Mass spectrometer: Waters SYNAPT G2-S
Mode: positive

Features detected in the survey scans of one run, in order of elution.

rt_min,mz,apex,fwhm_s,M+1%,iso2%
0.64,182.192,1.5e2,3,-,-
0.68,157.044,2.1e2,4,-,-
0.68,124.027,3.1e2,3,-,-
0.69,128.954,2.4e2,4,-,-
0.71,111.093,2.2e2,1,-,-
0.71,150.113,2.2e2,1,-,-
0.71,428.036,4.2e2,10,-,-
0.72,194.117,4.7e2,4,-,-
0.72,183.113,2.3e2,1,-,-
0.73,171.148,2.6e2,1,-,-
0.74,384.563,1.6e2,2,-,-
0.74,124.024,3.1e2,3,-,-
0.75,82.998,2.5e2,2,-,-
0.77,149.024,3.2e2,2,-,-
0.77,161.096,1.6e2,3,-,-
0.78,139.051,1.7e2,1,-,-
0.79,124.026,1.9e2,2,-,-
0.79,187.126,1.8e2,1,-,-
0.80,177.127,1.5e2,3,-,-
0.80,768.124,1.5e2,1,-,-
0.82,194.120,2.7e2,1,-,-
0.82,161.096,1.7e2,2,-,-
0.82,170.129,1.6e2,3,-,-
0.83,136.062,3.3e2,1,-,-
0.85,428.038,3.7e2,3,-,-
0.85,183.113,2.9e2,5,-,-
0.89,140.002,2.2e2,3,-,-
0.89,194.118,4.2e2,8,-,-
0.89,128.953,2.8e2,3,-,-
0.90,280.094,6.2e2,1,-,-
0.91,82.998,3.5e2,1,-,-
0.94,150.112,2.6e2,2,-,-
0.94,384.564,2.0e2,2,-,-
0.95,194.115,1.9e2,2,-,-
0.95,170.096,1.7e2,2,-,-
0.96,171.149,2.4e2,1,-,-
0.97,149.024,2.7e2,1,-,-
0.97,256.966,1.6e2,1,-,-
0.98,128.954,1.9e2,2,-,-
0.98,140.002,1.4e2,2,-,-
0.98,197.128,1.9e2,2,-,-
1.00,150.113,2.2e2,2,-,-
1.00,509.006,1.5e2,2,-,-
1.00,419.029,1.8e2,2,-,-
1.00,487.966,1.7e2,3,-,-
1.01,280.097,6.2e2,3,-,-
1.01,233.494,2.2e2,1,-,-
1.01,82.998,2.6e2,5,-,-
1.01,493.986,2.2e2,1,-,-
1.01,471.999,3.8e2,6,-,-
1.01,183.113,3.2e2,1,-,-
1.02,124.025,3.8e2,8,-,-
1.03,194.121,3.4e2,3,-,-
1.03,451.024,2.7e2,2,-,-
1.03,509.005,2.0e2,5,-,-
1.03,128.954,2.0e2,1,-,-
1.03,170.098,1.8e2,2,-,-
1.04,465.984,3.5e2,6,-,-
1.05,280.099,5.4e2,3,-,-
1.05,472.003,3.3e2,7,-,-
1.05,256.967,1.6e2,2,-,-
1.05,233.494,2.2e2,2,-,-
1.05,410.028,1.6e2,3,-,-
1.06,365.103,2.2e2,1,-,-
1.06,493.986,2.3e2,1,-,-
1.06,197.127,1.7e2,4,-,-
1.06,509.947,1.5e2,4,-,-
1.07,157.043,3.2e2,1,-,-
1.07,451.015,1.9e2,7,-,-
1.07,140.002,1.7e2,4,-,-
1.07,471.991,2.6e2,3,-,-
1.07,194.117,5.2e2,2,-,-
1.10,171.149,1.5e2,7,-,-
1.10,129.103,2.2e2,3,-,-
1.10,529.985,2.0e2,5,-,-
1.11,430.043,2.6e2,3,-,-
1.11,507.995,2.5e2,2,-,-
1.12,314.962,1.5e2,5,-,-
1.12,365.105,2.8e2,2,-,-
1.12,111.091,2.5e2,3,-,-
1.13,384.566,1.7e2,2,-,-
1.14,149.024,2.0e2,2,-,-
1.15,150.113,2.6e2,2,-,-
1.15,456.023,1.4e2,1,-,-
1.15,413.267,1.9e2,1,-,-
1.15,478.007,1.5e2,1,-,-
1.15,434.042,2.7e2,2,-,-
1.16,171.148,1.8e2,1,-,-
1.16,384.565,1.5e2,2,-,-
1.17,187.079,1.6e2,4,-,-
1.17,111.092,2.0e2,2,-,-
1.17,183.112,2.4e2,3,-,-
1.17,162.112,1.9e2,1,-,-
1.17,231.035,1.7e2,1,-,-
1.18,434.046,4.6e2,2,-,-
1.18,170.129,1.7e2,2,-,-
1.19,203.054,1.5e2,1,-,-
1.19,81.033,1.4e2,2,-,-
1.19,349.135,1.8e2,2,-,-
1.19,150.113,2.8e2,1,-,-
1.19,429.038,3.8e2,1,-,-
1.19,365.104,3.7e2,1,-,-
1.19,319.054,2.3e2,1,-,-
1.20,157.043,2.4e2,2,-,-
1.20,440.054,2.3e2,1,-,-
1.20,112.980,2.6e2,1,-,-
1.20,97.006,2.1e2,2,-,-
1.20,149.026,1.6e2,3,-,-
1.21,231.032,2.1e2,2,-,-
1.22,183.113,3.0e2,1,-,-
1.22,349.132,2.3e2,4,-,-
1.22,171.148,1.5e2,2,-,-
1.22,158.013,1.6e2,1,-,-
1.23,285.102,2.6e2,3,-,-
1.23,170.098,1.9e2,1,-,-
1.23,219.057,1.6e2,1,-,-
1.23,507.996,2.5e2,2,-,-
1.24,97.006,2.6e2,1,-,-
1.25,150.112,2.6e2,2,-,-
1.26,231.035,1.6e2,4,-,-
1.26,136.062,3.9e2,2,-,-
1.26,149.023,2.3e2,2,-,-
1.26,164.128,2.0e2,1,-,-
1.27,112.980,2.1e2,6,-,-
1.27,102.969,1.6e2,1,-,-
1.27,434.046,2.7e2,4,-,-
1.29,365.108,1.6e2,4,-,-
1.31,111.092,1.8e2,3,-,-
1.32,149.024,2.4e2,2,-,-
1.33,171.151,2.8e2,2,-,-
1.34,111.092,2.5e2,3,-,-
1.34,150.113,2.7e2,2,-,-
1.34,157.044,2.9e2,2,-,-
1.35,140.003,1.8e2,1,-,-
1.36,164.129,2.0e2,3,-,-
1.37,136.062,2.9e2,6,-,-
1.37,149.026,2.7e2,1,-,-
1.38,183.114,2.7e2,2,-,-
1.38,124.025,3.2e2,4,-,-
1.39,128.953,2.2e2,4,-,-
1.39,85.029,2.4e2,2,-,-
1.40,82.998,3.0e2,1,-,-
1.43,428.032,3.6e2,1,-,-
1.43,280.097,6.0e2,2,-,-
1.44,122.061,1.6e2,1,-,-
1.44,125.026,1.7e2,3,-,-
1.45,149.024,2.4e2,2,-,-
1.46,194.118,4.6e2,1,-,-
1.47,161.096,1.9e2,4,-,-
1.47,164.130,1.8e2,1,-,-
1.47,124.025,4.8e2,4,-,-
1.49,112.981,2.5e2,3,-,-
1.49,428.046,1.5e2,3,-,-
1.49,140.002,3.2e2,5,-,-
1.50,204.125,3.9e2,3,-,-
1.53,149.024,2.3e2,4,-,-
1.53,183.113,2.6e2,3,-,-
1.54,165.007,3.2e2,3,-,-
1.54,161.098,2.8e2,3,-,-
1.54,101.008,1.5e2,1,-,-
1.54,111.092,2.1e2,1,-,-
1.54,99.978,1.6e2,1,-,-
1.55,136.063,2.6e2,5,-,-
1.56,165.004,2.9e2,1,-,-
1.56,256.966,2.8e2,2,-,-
1.56,157.044,2.2e2,2,-,-
1.58,214.954,2.2e2,1,-,-
1.58,256.963,2.2e2,4,-,-
1.59,82.998,3.4e2,1,-,-
1.59,150.112,2.1e2,1,-,-
1.59,219.058,1.9e2,1,-,-
1.59,194.116,3.1e2,1,-,-
1.59,736.115,2.3e2,2,-,-
1.60,736.108,1.8e2,2,-,-
1.61,428.037,4.8e2,5,-,-
1.61,384.566,1.7e2,2,-,-
1.61,768.123,1.5e2,1,-,-
1.62,170.127,1.5e2,2,-,-
1.62,111.092,2.2e2,1,-,-
1.62,121.040,1.8e2,4,-,-
1.63,161.096,1.4e2,1,-,-
1.63,112.981,1.5e2,2,-,-
1.63,214.954,1.5e2,2,-,-
1.65,219.057,2.0e2,1,-,-
1.66,194.118,4.6e2,3,-,-
1.66,150.112,2.1e2,3,-,-
1.66,183.113,2.8e2,3,-,-
1.67,171.151,2.0e2,1,-,-
1.67,197.128,1.6e2,3,-,-
1.67,384.562,2.1e2,1,-,-
1.67,132.102,1.5e2,4,-,-
1.68,768.126,1.6e2,2,-,-
1.69,256.967,2.5e2,4,-,-
1.69,101.009,1.6e2,1,-,-
1.69,128.954,2.3e2,1,-,-
1.69,157.044,2.0e2,4,-,-
1.69,214.955,1.5e2,4,-,-
1.70,177.127,1.7e2,1,-,-
1.71,99.979,1.9e2,3,-,-
1.73,161.096,1.7e2,4,-,-
